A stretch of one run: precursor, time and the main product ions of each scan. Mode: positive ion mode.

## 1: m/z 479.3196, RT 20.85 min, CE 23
- 240.972	100
- 328.179	81
- 413.853	84

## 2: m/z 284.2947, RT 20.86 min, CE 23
- 284.294	100

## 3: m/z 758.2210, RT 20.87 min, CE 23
- 118.101	4
- 141.956	5
- 149.045	11
- 159.935	5
- 167.056	7
- 184.073	5
- 190.051	4
- 214.943	5
- 221.085	19
- 225.044	12
- 228.970	10
- 239.095	15
- 248.123	4
- 281.051	44
- 295.105	8
- 299.062	100
- 341.018	18
- 355.069	37
- 359.028	42
- 415.037	46
- 421.950	5
- 429.089	62
- 448.981	5
- 503.107	50
- 758.221	11

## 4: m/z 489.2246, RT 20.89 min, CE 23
- 228.968	1
- 377.188	1
- 433.250	2
- 489.224	100

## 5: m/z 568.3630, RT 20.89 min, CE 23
- 80.892	11
- 112.122	12
- 151.199	13
- 181.178	12
- 228.969	19
- 271.227	13
- 375.775	10
- 455.982	12
- 483.272	100

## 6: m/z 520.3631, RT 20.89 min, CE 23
- 69.028	60
- 90.977	100
- 99.922	74
- 228.970	94
- 257.830	87
- 364.691	79
- 391.367	62

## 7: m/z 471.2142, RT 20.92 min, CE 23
- 82.979	2
- 84.052	1
- 93.893	1
- 164.205	2
- 228.958	3
- 228.972	3
- 237.134	2
- 239.120	2
- 247.753	2
- 270.163	1
- 278.887	2
- 301.671	2
- 321.070	1
- 367.897	1
- 405.323	2
- 471.214	100

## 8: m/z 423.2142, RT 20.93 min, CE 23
- 65.922	1
- 89.060	1
- 116.891	1
- 153.971	1
- 178.019	1
- 228.958	1
- 228.972	1
- 363.791	1
- 401.033	1
- 423.214	100

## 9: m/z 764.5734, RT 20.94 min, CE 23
- 102.128	100
- 202.089	4
- 228.967	4
- 607.391	16
- 663.452	24

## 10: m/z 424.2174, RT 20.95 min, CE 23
- 92.015	2
- 202.078	9
- 307.035	2
- 424.217	100

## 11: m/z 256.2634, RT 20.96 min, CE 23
- 202.078	1
- 256.263	100

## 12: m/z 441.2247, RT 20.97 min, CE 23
- 202.078	2
- 441.225	100

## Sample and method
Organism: Homo sapiens
Mass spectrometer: Thermo Orbitrap Exploris 240
Study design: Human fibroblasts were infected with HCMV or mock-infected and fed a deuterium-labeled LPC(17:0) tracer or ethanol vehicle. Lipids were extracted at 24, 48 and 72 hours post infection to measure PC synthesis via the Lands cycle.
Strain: HFF-hTERT fibroblasts
Material: cultured fibroblast cells
Time: 72 hours post infection
Treatment: mock infection
Sample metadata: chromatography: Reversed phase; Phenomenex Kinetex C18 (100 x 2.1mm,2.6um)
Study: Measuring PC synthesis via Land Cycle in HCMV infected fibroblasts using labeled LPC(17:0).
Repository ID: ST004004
